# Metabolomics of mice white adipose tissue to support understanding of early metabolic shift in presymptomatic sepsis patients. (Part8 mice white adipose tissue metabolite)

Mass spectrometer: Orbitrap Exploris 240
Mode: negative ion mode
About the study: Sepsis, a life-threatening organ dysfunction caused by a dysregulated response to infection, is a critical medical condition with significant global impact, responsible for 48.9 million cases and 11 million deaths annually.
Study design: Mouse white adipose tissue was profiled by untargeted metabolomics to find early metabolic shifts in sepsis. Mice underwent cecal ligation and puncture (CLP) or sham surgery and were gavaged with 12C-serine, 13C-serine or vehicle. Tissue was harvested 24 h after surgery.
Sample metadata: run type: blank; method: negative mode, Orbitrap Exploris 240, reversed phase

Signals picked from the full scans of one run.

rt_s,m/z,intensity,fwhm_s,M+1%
439,155.071,4.6e4,3,-
439,327.994,8.4e4,3,-
439,362.031,8.3e4,3,-
439,329.991,4.6e4,3,-
439,255.070,3.5e4,3,-
440,340.019,7.8e4,3,-
440,738.768,2.8e4,3,-
441,223.901,6.3e4,9,-
441,202.929,2.5e4,5,-
441,241.914,4.0e4,5,-
441,145.087,3.3e4,3,-
441,185.875,2.6e4,15,-
441,165.894,2.6e4,11,-
441,365.885,2.6e4,9,-
442,214.145,1.1e5,3,-
443,102.934,5.1e4,5,-
443,511.818,3.4e4,20,-
443,395.893,3.4e4,7,-
443,346.863,2.6e4,8,-
443,357.196,1.1e5,3,-
443,452.923,2.7e4,14,-
444,672.780,2.8e4,17,-
444,223.028,2.6e4,3,-
444,257.913,2.6e4,9,-
444,480.774,2.6e4,24,-
444,204.018,2.6e4,13,-
445,287.198,1.1e5,3,-
446,210.077,4.7e4,3,-
447,219.951,6.4e4,17,-
447,626.704,2.8e4,8,-
447,299.026,2.7e4,4,-
448,452.923,3.0e4,27,-
448,344.864,2.7e4,14,-
448,415.955,2.7e4,3,-
449,386.860,2.9e4,40,-
451,171.947,3.9e4,22,-
451,201.867,2.6e4,12,-
453,384.861,6.9e4,105,-
453,269.085,6.3e4,3,-
453,185.118,6.0e4,3,-
453,738.768,3.0e4,17,-
453,616.769,2.9e4,8,-
453,188.951,9.3e4,3,-
453,316.948,8.4e4,92,-
453,294.065,6.4e4,3,-
453,371.848,4.0e4,3,-
454,617.768,2.7e4,23,-
455,101.981,5.4e4,52,-
455,417.213,5.0e4,3,-
455,608.736,2.6e4,24,-
455,462.878,9.6e4,77,-
455,591.762,2.6e4,24,-
456,152.035,8.0e4,3,-
456,536.084,6.6e4,3,-
456,345.156,5.1e4,3,-
457,330.827,2.6e4,17,-
457,673.744,2.5e4,4,-
457,259.872,2.5e4,7,-
457,598.780,2.9e4,37,-
457,406.862,2.9e4,11,-
457,494.816,2.6e4,19,-
458,860.678,2.8e4,13,-
458,515.823,2.6e4,5,-
459,321.872,3.8e4,52,-
459,517.779,4.0e4,14,-
459,414.851,3.5e4,35,-
459,179.903,3.0e4,7,-
460,130.875,2.9e4,5,-
460,778.711,2.9e4,8,-
460,690.694,2.8e4,48,-
461,431.229,9.6e4,3,-
461,223.902,9.0e4,20,-
461,284.878,3.9e4,55,-
461,756.741,3.3e4,27,-
461,325.148,2.9e4,3,-
461,385.164,2.7e4,6,-
461,458.862,2.5e4,21,-
461,393.894,5.3e4,33,-
461,532.788,2.7e4,9,-
461,142.929,2.7e4,26,-
461,263.866,2.7e4,21,-
461,392.894,2.6e4,17,-
461,480.774,2.5e4,7,-
462,598.854,4.0e4,58,-
462,630.765,3.5e4,24,-
462,324.908,3.2e4,19,-
462,539.825,3.2e4,6,-
463,676.797,7.6e4,66,-
463,316.875,7.2e4,80,-
463,442.167,3.2e4,19,-
463,498.785,3.1e4,30,-
463,507.876,2.9e4,17,-
463,417.850,2.8e4,8,-
463,342.101,5.1e4,3,-
463,249.113,5.0e4,3,-
464,199.134,1.1e5,3,-
464,433.104,9.4e4,3,-
464,423.076,9.2e4,3,-
464,440.041,4.4e4,3,-
464,173.118,4.3e4,7,-
